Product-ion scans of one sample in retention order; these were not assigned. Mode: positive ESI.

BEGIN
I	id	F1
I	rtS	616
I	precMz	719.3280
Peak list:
103.0413 3, 259.2090 3,
273.2399 3, 327.2560 4,
328.1073 9, 361.1660 7,
371.1674 35, 372.1610 7,
372.1720 3, 385.6802 3,
397.2465 6, 445.2705 3,
479.1555 3, 480.2221 4,
487.2206 3, 521.2241 4,
548.3231 3, 559.3337 4,
570.8326 3, 584.2740 3,
595.9603 3, 596.3272 5,
638.2687 3, 639.1541 3,
671.3587 5, 688.9153 4,
703.4213 3, 719.3335 100
END

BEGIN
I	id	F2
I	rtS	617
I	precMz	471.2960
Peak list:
103.0505 8, 109.1077 14,
129.0511 9, 149.0254 9,
175.1139 8, 189.0475 9,
191.0946 8, 200.1046 9,
212.1575 18, 229.1445 10,
245.1398 6, 271.2128 20,
310.2029 10, 320.2197 7,
349.1638 100, 349.1795 59,
350.1752 15, 365.2491 6,
368.1987 7, 371.1637 12,
372.1583 7, 372.1783 17,
385.2026 14, 387.1386 8,
390.1931 20, 411.2791 8,
431.2592 7, 471.3028 8
END

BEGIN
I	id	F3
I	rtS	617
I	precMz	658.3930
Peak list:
89.0639 48, 107.0835 40,
118.1004 74, 133.0670 40,
133.0834 60, 165.1159 39,
177.1191 76, 206.1275 44,
315.1892 39, 324.2779 45,
342.2201 53, 394.2484 40,
414.0819 100, 417.7079 45,
421.2242 60, 426.1256 39,
460.7448 42, 479.7509 42,
485.2832 69, 522.2964 48,
533.2009 39, 565.3526 56,
594.3051 40, 612.3400 84,
619.3357 79, 640.2956 66,
642.4232 55, 648.1564 45
END

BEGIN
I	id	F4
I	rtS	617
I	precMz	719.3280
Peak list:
119.0908 10, 133.0864 25,
174.1202 7, 209.1221 7,
223.1448 6, 249.1733 7,
273.2340 6, 279.1024 15,
281.1859 6, 371.1618 100,
422.3314 8, 427.2216 13,
443.7355 17, 464.1654 7,
482.7512 7, 493.3885 13,
500.2716 31, 501.2566 8,
507.2927 6, 514.3442 9,
590.6052 7, 594.5015 7,
603.0394 6, 628.1277 8,
636.3595 9, 661.3771 7,
685.4799 7, 686.4142 6
END

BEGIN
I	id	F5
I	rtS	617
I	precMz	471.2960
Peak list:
80.0535 11, 85.0658 14,
191.0269 6, 208.0626 8,
217.1960 6, 221.9422 6,
227.8390 6, 240.2820 12,
277.1480 6, 287.1335 5,
301.0708 8, 308.2134 7,
349.1643 100, 349.1808 47,
349.1943 9, 350.1746 10,
357.1842 15, 371.1652 10,
372.1678 6, 372.2986 6,
373.1614 10, 382.2144 5,
385.2108 6, 389.1881 8,
390.1927 15, 430.2612 6,
431.2419 10, 431.2828 9
END

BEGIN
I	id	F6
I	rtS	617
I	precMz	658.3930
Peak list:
85.1028 33, 152.0462 42,
166.0989 40, 207.0750 37,
212.2366 33, 287.1476 55,
295.1926 78, 314.1954 35,
335.2953 33, 369.6779 52,
387.1501 38, 415.1590 38,
420.4441 33, 424.6561 52,
447.2054 40, 463.3251 33,
485.7821 37, 489.2933 47,
511.3271 67, 512.2756 52,
517.4166 42, 524.4525 67,
543.9802 38, 563.3006 100,
606.9283 37, 616.3688 35,
628.3325 83, 642.8514 52
END

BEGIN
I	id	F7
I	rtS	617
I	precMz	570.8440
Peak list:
89.0591 31, 121.0745 30,
122.0616 49, 133.0861 33,
134.0904 22, 175.1373 44,
211.1044 18, 246.1580 20,
247.2098 47, 343.2045 21,
343.2153 27, 349.1470 36,
371.0969 25, 371.1669 100,
407.1990 21, 407.2126 21,
433.9599 20, 445.2656 33,
451.2392 37, 463.2892 20,
489.2448 20, 497.3029 19,
498.3083 21, 499.7970 24,
506.3457 24, 529.3320 52,
531.3270 20, 549.9906 27
END

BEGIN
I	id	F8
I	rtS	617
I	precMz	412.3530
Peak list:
79.0558 2, 96.0817 4,
100.1172 3, 108.0832 8,
133.1069 3, 135.0734 3,
161.1363 4, 185.1396 3,
257.1153 2, 260.1419 2,
264.1656 4, 265.1615 2,
283.1708 10, 297.0419 2,
339.2297 2, 339.3280 3,
356.2179 4, 357.1777 3,
371.1641 100, 372.1705 39,
372.2437 2
END

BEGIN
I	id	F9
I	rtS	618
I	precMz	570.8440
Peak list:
117.0880 49, 133.0845 100,
134.0828 42, 144.0720 68,
144.0824 73, 165.0880 47,
218.1223 63, 221.1512 53,
231.1806 66, 247.2042 69,
275.1503 49, 309.1829 95,
343.2217 81, 364.1860 83,
366.1091 41, 371.1793 39,
384.2332 46, 397.7025 42,
405.2390 49, 407.2111 49,
413.2018 42, 423.2638 81,
435.2629 47, 487.2310 46,
495.2601 56, 549.3262 53,
553.2782 53, 561.8386 47
END

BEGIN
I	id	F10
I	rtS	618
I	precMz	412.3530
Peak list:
96.0827 7, 122.0906 3,
149.0232 5, 154.0895 3,
175.0684 3, 202.0762 4,
213.1626 3, 217.1653 5,
226.1025 3, 235.9154 3,
252.1067 4, 255.1327 4,
259.1728 3, 283.1694 5,
293.1760 7, 293.1974 4,
324.1057 4, 332.1593 3,
339.2365 3, 367.2274 3,
371.1611 100, 371.1792 31,
372.1505 4, 372.1737 27,
372.2787 4, 373.2172 6,
387.9235 6, 394.3282 4
END

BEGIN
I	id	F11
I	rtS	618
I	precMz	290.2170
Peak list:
70.9855 37, 98.9735 35,
105.0743 37, 109.1053 100,
119.0895 56, 123.1188 86,
135.1135 31, 138.0906 35,
139.1328 28, 148.1266 48,
149.0993 30, 157.1107 46,
161.1329 93, 175.1459 75,
177.1571 28, 178.1579 39,
183.1093 38, 194.1502 31,
195.1077 60, 212.0596 35,
219.1629 29, 221.1545 48,
233.9948 31, 243.0891 28,
255.2215 34, 262.0807 33,
262.1528 48, 275.1793 65
END

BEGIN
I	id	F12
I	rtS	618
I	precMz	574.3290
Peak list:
93.0759 37, 150.1128 44,
175.1191 40, 192.9433 44,
200.1043 39, 217.1690 71,
219.0702 85, 231.1170 37,
234.1865 62, 240.2473 45,
241.0846 41, 275.2032 100,
296.1935 34, 337.1529 32,
337.2013 35, 388.1778 45,
403.1802 74, 415.2942 67,
429.0795 36, 473.3745 32,
480.2104 39, 489.4019 36,
512.4283 49, 515.2960 32,
529.2692 40, 537.2930 32,
540.8386 80, 551.8138 41
END

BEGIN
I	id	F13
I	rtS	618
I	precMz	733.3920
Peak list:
213.1281 4, 222.0717 4,
247.8773 3, 301.1874 3,
336.2594 4, 341.1646 5,
355.1352 4, 355.8933 4,
389.2141 3, 414.9046 4,
440.1492 4, 515.3441 5,
517.3926 4, 534.3550 5,
536.4696 8, 564.2488 9,
566.0448 5, 579.3521 4,
618.4556 7, 640.3875 8,
646.2672 4, 680.9426 15,
691.4165 5, 696.9803 5,
698.8399 4, 711.3917 5,
717.5273 4, 733.3923 100
END

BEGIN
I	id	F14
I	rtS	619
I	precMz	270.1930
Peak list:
142.0849 15, 156.0917 15,
157.0930 41, 170.0967 17,
171.1055 100, 174.0662 14,
184.1147 14, 192.0910 15,
210.1259 14, 211.1102 15,
227.0902 22, 227.1680 15,
228.0761 31, 229.1064 17,
229.2295 18, 230.1417 14,
241.0972 20, 242.0917 14,
242.1023 14, 254.1628 30,
266.9085 18
END

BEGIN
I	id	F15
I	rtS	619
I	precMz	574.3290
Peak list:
135.0921 24, 145.1249 23,
207.0631 23, 219.0944 24,
248.2094 45, 251.0571 28,
252.1602 59, 257.0942 36,
278.1946 100, 282.1451 26,
317.2521 28, 318.2563 31,
321.1734 23, 343.2737 26,
347.1312 69, 371.1695 42,
396.9686 44, 409.1272 23,
440.2734 30, 444.1251 29,
459.5214 28, 471.2583 27,
473.2693 43, 493.1927 40,
515.2266 30, 533.2909 50,
534.0223 57, 555.4296 42
END

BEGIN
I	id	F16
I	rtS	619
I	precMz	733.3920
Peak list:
116.1081 7, 207.0666 5,
207.0860 19, 223.0995 11,
229.1456 5, 247.1658 6,
268.1486 15, 341.2123 10,
365.0900 4, 374.9594 13,
386.3918 4, 423.1931 5,
431.7877 6, 449.2379 9,
493.3031 5, 507.3163 9,
539.1422 6, 565.3514 6,
606.6911 5, 613.4128 5,
636.4537 7, 656.4873 13,
671.3448 5, 676.3026 5,
692.3270 5, 702.4622 5,
710.9253 5, 733.3937 100
END

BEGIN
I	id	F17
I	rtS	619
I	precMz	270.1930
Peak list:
55.0531 44, 91.0576 44,
102.1281 38, 105.0594 44,
108.0882 40, 119.0820 86,
156.0830 46, 158.0883 46,
162.0650 44, 172.1102 44,
185.1062 54, 195.1195 52,
198.1250 46, 201.1476 40,
213.1305 42, 213.1653 52,
214.1549 44, 226.1677 78,
228.0813 79, 229.2341 77,
229.2443 100, 230.1511 44,
241.0868 42, 241.1716 44,
242.0927 47, 242.1008 41,
242.1164 67, 255.1039 42
END

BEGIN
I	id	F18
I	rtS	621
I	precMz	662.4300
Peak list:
89.0587 27, 133.0862 18,
133.0944 24, 149.1029 22,
207.0558 18, 220.1069 18,
221.1398 44, 233.1950 40,
277.2206 47, 292.1163 18,
299.1530 18, 314.2165 19,
321.2350 28, 321.2567 35,
337.0812 27, 353.1591 19,
363.1926 24, 377.3280 30,
408.2542 20, 447.2618 100,
456.3031 22, 467.0082 19,
484.2929 31, 522.2927 26,
547.3473 18, 548.8657 34,
617.4056 41, 621.3445 24
END

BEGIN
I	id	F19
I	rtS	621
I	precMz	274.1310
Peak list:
105.0741 4, 106.0902 3,
137.0267 4, 140.9884 4,
141.0768 4, 144.0603 5,
145.1017 4, 161.1386 4,
179.0731 3, 195.1182 3,
196.0672 3, 196.1148 5,
204.0634 4, 219.1200 8,
219.1273 13, 231.1236 3,
232.1273 3, 233.0759 4,
233.1284 6, 233.1352 10,
234.1348 4, 234.1464 3,
245.1133 4, 259.0987 5,
259.1290 22, 259.1422 100,
260.1344 5, 274.1342 8
END

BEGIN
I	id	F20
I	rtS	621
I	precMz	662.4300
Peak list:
89.0681 10, 126.0982 10,
133.0796 16, 133.0871 26,
136.9386 9, 165.0920 10,
177.1058 17, 177.1176 26,
191.1032 15, 209.1145 11,
211.1378 17, 221.1343 9,
233.2044 13, 249.1478 10,
278.2440 11, 321.2478 10,
354.1065 11, 359.2084 10,
367.1300 13, 436.3467 10,
491.0947 10, 514.9563 19,
516.2988 9, 557.0867 12,
559.3874 52, 575.1418 10,
627.3040 11, 662.4396 100
END

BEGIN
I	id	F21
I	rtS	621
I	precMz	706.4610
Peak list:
89.0572 28, 133.0883 100,
161.0693 36, 193.1303 27,
207.1043 26, 237.1425 30,
277.2130 39, 327.1406 38,
332.2386 32, 366.1291 72,
381.1268 42, 402.1627 25,
402.2072 25, 423.1614 34,
436.1056 37, 440.6998 35,
440.9361 43, 469.2924 26,
556.4642 28, 559.3340 70,
559.9498 28, 568.5417 32,
597.6411 36, 603.4045 29,
603.4207 28, 664.9707 30,
669.3492 37, 688.8887 29
END

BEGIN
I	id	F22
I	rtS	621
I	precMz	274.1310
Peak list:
83.0918 7, 88.0746 4,
97.1003 4, 100.9358 5,
105.0753 9, 135.1135 5,
143.1066 6, 173.9162 5,
189.0669 18, 192.0945 4,
193.1040 6, 193.1673 4,
193.2350 4, 201.1694 4,
215.1806 4, 218.1123 4,
219.1105 6, 220.1080 4,
244.1071 5, 246.1389 13,
257.1380 4, 258.1259 10,
258.1369 7, 259.1382 100,
260.1441 38, 260.1556 9,
268.9839 4, 274.1344 12
END

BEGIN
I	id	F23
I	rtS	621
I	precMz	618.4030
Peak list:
89.0623 24, 133.0927 16,
157.1071 14, 165.0905 20,
172.1072 18, 173.0990 25,
209.1155 16, 225.0863 14,
234.2048 19, 239.1415 19,
277.2180 15, 277.2272 38,
303.2345 15, 321.2356 18,
321.2485 24, 322.6503 23,
361.3195 17, 403.2201 37,
403.2397 59, 404.3306 16,
412.2291 28, 515.3568 100,
559.3204 22, 561.2698 15,
577.2100 18, 589.3399 21,
614.4066 14, 618.3986 76
END

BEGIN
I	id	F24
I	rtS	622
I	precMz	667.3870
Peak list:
183.1844 32, 189.1673 28,
198.1260 28, 227.1084 35,
247.0463 25, 255.1290 33,
284.2021 26, 302.1370 31,
327.1405 27, 376.3279 64,
388.3226 28, 445.1146 100,
497.7766 25, 501.3056 31,
505.1317 38, 508.2643 27,
526.3584 44, 551.3093 36,
569.3295 33, 609.1765 30,
621.3373 33, 627.9434 28,
644.3961 26, 645.7760 30,
649.5430 26, 650.3244 37,
651.2795 47, 657.2061 27
END

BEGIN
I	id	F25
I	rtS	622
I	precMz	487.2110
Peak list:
101.0584 62, 109.1033 100,
151.1132 41, 195.1237 84,
215.0260 39, 225.0737 51,
239.1259 43, 241.1260 34,
257.1477 46, 263.1249 39,
273.1243 43, 297.2202 33,
317.1915 49, 329.1393 54,
365.1346 41, 365.1608 43,
367.1363 33, 367.2729 44,
378.7784 59, 404.8738 34,
406.1917 44, 412.7417 36,
416.8200 34, 421.1982 48,
429.3282 39, 446.2625 70,
447.2530 92, 447.3021 59
END

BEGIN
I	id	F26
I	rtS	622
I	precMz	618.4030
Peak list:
121.0644 21, 133.0831 33,
133.0887 69, 147.0867 12,
175.1350 12, 260.1084 16,
265.1703 12, 277.2173 11,
323.1473 19, 331.1934 14,
339.1642 12, 351.2177 16,
378.1253 19, 392.9561 16,
403.2303 16, 438.2989 17,
452.3086 18, 455.1031 12,
463.2150 12, 501.2443 19,
502.2396 13, 515.3525 100,
557.3217 14, 560.4005 35,
582.3298 13, 583.3249 23,
583.4114 13, 618.4095 52
END

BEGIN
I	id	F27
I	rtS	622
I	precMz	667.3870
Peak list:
69.9712 45, 83.0524 51,
115.0943 57, 135.0350 37,
136.0371 45, 223.7800 35,
245.0792 76, 264.0948 47,
267.1799 35, 275.1281 75,
298.9200 39, 355.0448 100,
370.1433 65, 377.1600 39,
423.7231 84, 425.3299 39,
434.3330 71, 434.7001 43,
490.8223 53, 497.1883 49,
562.2281 61, 565.1470 37,
568.4271 69, 583.2595 47,
622.6489 53, 626.8331 41,
650.4588 96, 658.6047 39
END

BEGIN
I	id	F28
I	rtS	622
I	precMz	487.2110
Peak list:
80.9485 25, 83.0933 26,
108.0868 25, 119.0925 42,
129.8469 31, 189.1299 34,
190.1245 28, 218.1585 27,
229.1209 24, 234.8958 23,
271.1646 29, 301.1671 27,
339.2939 26, 345.2593 23,
355.0745 39, 365.1434 100,
365.1580 78, 369.2968 29,
387.2071 33, 396.1980 23,
406.1801 39, 410.3527 28,
412.7404 42, 413.2604 26,
428.3629 39, 445.2626 24,
447.3219 51, 487.2142 96
END

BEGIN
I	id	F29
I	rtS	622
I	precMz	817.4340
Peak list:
89.0633 1, 133.0967 1,
177.1215 1, 252.1193 1,
281.0813 1, 335.1990 1,
421.2596 1, 425.2646 1,
453.9429 1, 470.3733 1,
495.3784 1, 496.2319 1,
500.7978 1, 518.2853 1,
572.7435 1, 587.3951 1,
636.4055 1, 646.2596 1,
660.3830 1, 669.4269 1,
718.0403 1, 735.9700 1,
760.7358 1, 777.1138 1,
799.6409 1, 800.4323 1,
812.1641 1, 817.4371 100
END

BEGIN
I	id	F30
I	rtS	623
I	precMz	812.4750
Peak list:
133.0851 19, 133.0948 11,
179.1099 6, 191.1046 5,
193.1209 10, 219.1179 14,
233.1920 9, 247.2057 8,
277.2180 26, 281.1063 5,
297.1783 6, 325.2162 22,
395.1839 7, 427.1900 5,
454.8499 7, 463.3169 8,
465.8791 5, 471.2441 6,
603.4246 5, 604.3886 5,
647.4377 7, 648.4424 9,
653.5607 9, 657.8881 10,
730.3821 8, 763.2291 6,
795.4954 5, 812.4865 100
END

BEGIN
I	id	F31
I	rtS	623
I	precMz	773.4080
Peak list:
165.0966 1, 185.0797 2,
199.0926 1, 216.1402 1,
273.1221 1, 273.1536 1,
293.1924 1, 298.2936 1,
315.1417 1, 335.1260 1,
376.1636 1, 378.2767 1,
398.2553 1, 446.2613 1,
508.2166 1, 544.3328 1,
611.2765 1, 617.6923 1,
625.4095 1, 644.1364 1,
646.2106 1, 667.3867 1,
669.3030 1, 689.8211 1,
715.0232 1, 727.2043 1,
745.3928 1, 773.4117 100
END

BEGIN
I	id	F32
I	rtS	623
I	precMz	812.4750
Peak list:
133.0913 4, 164.1235 13,
175.0769 4, 177.1210 5,
212.1371 9, 276.2490 5,
277.2168 7, 321.2397 5,
325.2109 8, 388.6765 4,
409.3067 8, 480.3161 4,
505.2886 4, 507.3513 5,
508.2543 5, 515.7579 7,
516.2905 6, 578.3883 6,
603.4074 4, 629.4147 6,
647.4218 9, 647.4436 9,
682.6130 4, 710.3405 5,
727.2123 5, 767.5347 5,
786.4357 7, 812.4781 100
END

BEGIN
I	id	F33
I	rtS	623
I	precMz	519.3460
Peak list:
116.0830 28, 124.1226 28,
147.1161 28, 190.0609 58,
244.0859 50, 244.2054 26,
335.2115 26, 340.8687 36,
344.0871 30, 371.1783 27,
374.3860 28, 384.2332 38,
392.1278 28, 397.1511 29,
402.2444 52, 408.2559 31,
418.1339 31, 438.1554 51,
438.1736 100, 445.3372 40,
467.1294 28, 475.3375 45,
478.3223 29, 479.2415 33,
501.3459 75, 501.3664 68,
502.3226 33, 502.3588 27
END

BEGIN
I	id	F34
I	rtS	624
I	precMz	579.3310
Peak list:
123.0497 22, 130.0442 51,
169.1617 58, 176.9094 21,
207.0622 43, 217.1536 77,
223.8881 22, 225.0450 24,
263.2014 41, 296.1105 51,
316.1707 48, 331.1623 36,
363.1544 30, 371.1799 30,
385.2096 23, 395.1568 23,
410.2027 22, 411.1812 31,
413.1879 22, 420.6605 23,
435.2288 45, 441.3123 100,
451.2760 22, 453.1155 22,
467.2346 45, 498.3205 29,
498.3519 22, 535.2991 24
END

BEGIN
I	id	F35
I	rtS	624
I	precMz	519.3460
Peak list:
57.0344 35, 151.1197 27,
173.1190 44, 201.1369 56,
211.1154 36, 232.1096 32,
242.9711 31, 247.1331 45,
257.1587 29, 259.0712 32,
282.9922 45, 298.1883 29,
367.0966 40, 389.1564 35,
397.1344 71, 406.1641 29,
407.4549 26, 426.0006 26,
429.3039 44, 438.1620 100,
439.1864 76, 456.1572 36,
478.2715 74, 478.3077 56,
481.9697 39, 501.3497 68,
501.3669 92, 502.3632 48
END

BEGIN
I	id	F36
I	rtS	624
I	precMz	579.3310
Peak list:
133.0866 56, 152.1493 63,
207.1373 49, 227.1773 56,
239.2159 91, 259.1687 74,
265.1167 70, 266.0809 81,
285.2516 60, 313.1953 63,
314.2247 53, 327.2231 91,
369.2775 51, 374.0942 53,
375.1100 88, 377.3228 77,
398.0176 60, 401.7545 77,
406.1044 53, 451.4019 60,
454.1153 100, 461.2583 63,
517.4905 53, 534.2269 51,
537.8015 63, 539.3156 60,
547.3464 79, 561.1013 77
END

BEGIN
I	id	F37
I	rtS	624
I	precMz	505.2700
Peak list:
109.0966 47, 136.0793 42,
159.0895 49, 183.0942 69,
219.0076 59, 231.0644 56,
233.1169 49, 275.0236 59,
288.2340 62, 301.1397 40,
325.2674 72, 334.1478 57,
352.2477 45, 383.1301 66,
399.2374 57, 403.0103 40,
406.3051 49, 418.2221 49,
427.2525 71, 436.2432 62,
441.2940 64, 458.3029 40,
461.2938 42, 464.2043 40,
464.2706 44, 464.2868 100,
465.2324 42, 488.3204 49
END

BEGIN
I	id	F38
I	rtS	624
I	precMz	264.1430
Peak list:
81.0751 17, 93.0691 20,
105.0695 17, 107.0886 31,
149.0201 47, 149.0381 17,
163.0961 42, 182.0556 19,
187.1563 17, 193.0962 18,
195.1216 33, 204.1474 31,
208.1141 77, 216.9979 17,
220.1114 29, 221.1192 100,
221.1255 63, 222.1096 26,
222.1325 29, 223.0542 19,
234.0903 17, 234.1265 16,
235.1293 18, 235.1423 36,
247.1662 17, 248.1132 25,
248.1465 17, 249.1554 19
END

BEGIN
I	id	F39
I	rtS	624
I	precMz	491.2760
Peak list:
123.0884 79, 138.0923 53,
155.0733 56, 185.0603 56,
187.0813 100, 200.0624 84,
201.0842 51, 236.0089 70,
277.1455 60, 294.9907 72,
332.7075 81, 340.1777 53,
343.0747 77, 344.1851 51,
346.2560 86, 347.2180 58,
348.2755 53, 367.1003 49,
369.1462 56, 381.1648 79,
389.2885 74, 432.1866 56,
435.2054 53, 436.2348 53,
445.2527 56, 473.3073 56,
474.2923 67, 474.3591 98
END

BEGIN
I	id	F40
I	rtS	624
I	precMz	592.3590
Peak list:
107.0873 4, 133.0820 4,
136.0514 4, 209.1305 5,
246.9354 4, 264.0886 6,
280.1616 5, 281.1848 4,
288.1018 5, 298.1741 7,
315.1073 5, 333.2495 6,
367.2780 4, 381.0060 12,
381.1050 4, 389.0999 4,
395.1537 6, 407.2080 4,
422.7378 8, 436.7850 4,
458.8069 5, 461.8940 5,
471.0912 4, 484.1802 4,
507.2471 5, 518.3168 5,
551.0674 5, 592.3649 100
END

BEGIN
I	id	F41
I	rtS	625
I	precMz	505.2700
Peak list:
95.0897 23, 97.0610 23,
133.0874 21, 149.9555 24,
196.1524 25, 205.1251 53,
211.1008 32, 213.0983 23,
222.2258 25, 263.2726 56,
281.1484 21, 295.0143 21,
314.1984 62, 322.2134 24,
325.0463 21, 363.1251 23,
383.1231 29, 419.1953 54,
424.1512 100, 428.7138 49,
443.3191 35, 447.2976 30,
448.7664 26, 454.1958 26,
456.0255 27, 461.2651 27,
465.3273 32, 478.2434 24
END

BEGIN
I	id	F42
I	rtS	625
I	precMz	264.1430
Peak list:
81.0305 16, 107.0463 16,
142.0761 17, 152.1174 22,
165.0764 18, 167.9019 15,
207.0337 15, 207.1044 65,
207.1196 18, 208.1156 31,
220.1202 25, 221.1204 60,
222.1252 16, 222.1404 24,
223.0715 16, 223.1432 28,
223.9885 44, 224.0663 18,
232.0920 22, 232.1637 21,
234.1296 48, 235.1355 100,
237.0639 16, 249.1523 23,
250.1221 18, 250.1443 28,
250.1594 67, 251.1453 24
END

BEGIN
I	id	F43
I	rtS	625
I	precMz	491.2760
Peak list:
212.0386 25, 259.1219 30,
261.1333 16, 261.1617 16,
273.2216 16, 319.6772 100,
340.1719 30, 357.2549 18,
357.2907 22, 368.1122 33,
380.6586 43, 390.2415 20,
392.0129 25, 407.2804 31,
410.1356 31, 412.2828 24,
421.2623 20, 445.2742 33,
445.3040 19, 447.2637 26,
447.2834 29, 447.3015 18,
450.2985 28, 451.1309 19,
451.3191 37, 456.3872 69,
474.2848 25, 491.2716 69
END

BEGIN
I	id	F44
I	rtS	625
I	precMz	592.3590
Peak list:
147.1173 40, 197.0798 34,
217.0861 33, 295.1949 66,
307.0718 47, 309.1086 31,
309.1782 36, 311.1439 41,
327.2301 31, 331.1802 55,
341.1948 36, 357.1285 33,
383.7335 81, 429.3090 34,
466.2252 52, 467.2441 52,
481.2815 34, 483.2231 31,
507.2956 100, 509.2711 67,
511.1629 66, 511.2082 31,
513.1605 43, 515.2469 31,
531.4041 34, 535.2462 34,
557.3340 38, 569.8517 52
END

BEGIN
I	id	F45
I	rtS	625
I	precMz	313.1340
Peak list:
81.0703 9, 109.1048 11,
157.1054 29, 180.0998 14,
189.0967 11, 198.0487 14,
211.1083 16, 212.0630 35,
225.0769 100, 226.0850 46,
228.1139 11, 232.1719 21,
237.1270 13, 239.0895 15,
239.1106 10, 240.0887 13,
253.1087 26, 254.1283 10,
254.1952 10, 266.1823 14,
267.1145 14, 267.1356 15,
273.2399 14, 284.1475 12,
285.1859 13, 296.1601 38,
296.1746 20, 297.1584 24
END

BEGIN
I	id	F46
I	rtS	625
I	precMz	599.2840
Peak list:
133.0942 42, 193.1290 11,
233.1659 8, 253.1608 8,
301.2383 8, 319.1306 9,
373.2140 9, 383.1449 9,
385.1788 8, 395.1965 20,
403.2276 9, 445.2646 9,
446.2767 17, 453.2308 8,
471.2492 19, 473.2364 16,
473.2565 100, 474.2701 50,
475.2528 29, 490.2812 8,
491.3002 10, 507.2860 8,
510.3883 11, 512.2917 11,
558.2618 18, 558.2817 16,
558.3043 32, 559.2629 12
END

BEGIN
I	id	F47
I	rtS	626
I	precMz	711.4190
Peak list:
115.0752 21, 127.0696 25,
131.9930 24, 145.1062 20,
183.1730 23, 270.1624 25,
315.1947 25, 330.2245 22,
400.1529 34, 409.2874 20,
412.7847 37, 445.2767 53,
479.2064 29, 498.1087 23,
512.2804 25, 522.7907 24,
603.4491 100, 607.1461 22,
630.3284 25, 635.3521 24,
640.3484 22, 649.0472 28,
653.3869 21, 671.0508 21,
677.5217 23, 680.9288 21,
682.1430 60, 688.4030 46
END

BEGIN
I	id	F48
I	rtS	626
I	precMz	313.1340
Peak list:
93.0731 16, 130.0693 41,
156.0910 30, 156.9851 34,
168.1044 24, 172.0962 23,
197.0547 16, 211.0539 25,
211.0666 43, 211.1133 43,
212.0639 39, 223.0626 20,
225.0737 100, 225.0861 20,
227.0956 22, 239.0856 36,
239.0990 49, 240.1041 17,
243.1675 17, 247.1378 23,
249.1702 17, 253.1130 21,
271.1691 16, 296.1533 74,
296.1761 25, 296.2104 37,
297.1564 34, 297.1697 23
END

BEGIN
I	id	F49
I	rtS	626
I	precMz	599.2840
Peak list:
133.0837 35, 147.0796 9,
177.1174 25, 182.9964 10,
186.1425 8, 187.1502 11,
257.2278 10, 311.2359 13,
327.1229 7, 382.1216 7,
415.2598 18, 443.2559 17,
445.2871 25, 446.2652 12,
452.2230 20, 452.2448 20,
473.2575 100, 474.2678 8,
489.2666 18, 491.2808 17,
517.2305 9, 519.1716 7,
520.4883 12, 548.4385 7,
558.2404 7, 558.2647 10,
558.2833 40, 561.2625 7
END

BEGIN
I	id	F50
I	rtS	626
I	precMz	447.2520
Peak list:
93.0661 24, 135.1154 24,
153.1352 21, 157.0138 22,
170.9361 32, 175.1034 21,
182.1525 40, 185.8932 24,
196.1694 25, 200.1391 22,
209.0892 21, 240.2409 43,
247.2087 22, 259.1179 24,
259.1573 28, 277.2287 25,
317.1810 30, 341.1835 22,
344.1853 30, 358.0181 22,
358.2034 44, 394.7881 25,
407.2144 25, 408.2041 46,
411.1375 24, 411.3201 26,
430.2387 26, 447.2510 100
END

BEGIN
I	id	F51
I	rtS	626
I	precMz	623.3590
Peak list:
119.0885 39, 167.1028 28,
214.1255 42, 280.1805 64,
291.7697 26, 295.1755 100,
297.1675 28, 305.1275 28,
349.1710 32, 361.0771 58,
361.2672 28, 385.2070 28,
396.1857 32, 408.2212 43,
410.2599 28, 431.2078 71,
437.2579 50, 438.2935 43,
501.2665 30, 501.7586 32,
512.2804 28, 542.1209 38,
543.0851 34, 569.2534 39,
569.2900 41, 577.3610 50,
593.2704 37, 604.3911 34
END

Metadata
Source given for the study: cover crops
Preparation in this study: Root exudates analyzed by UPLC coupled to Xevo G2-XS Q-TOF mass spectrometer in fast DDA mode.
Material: root exudate
Dataset: CoverCrop RootExudates LCMS/MS DDA
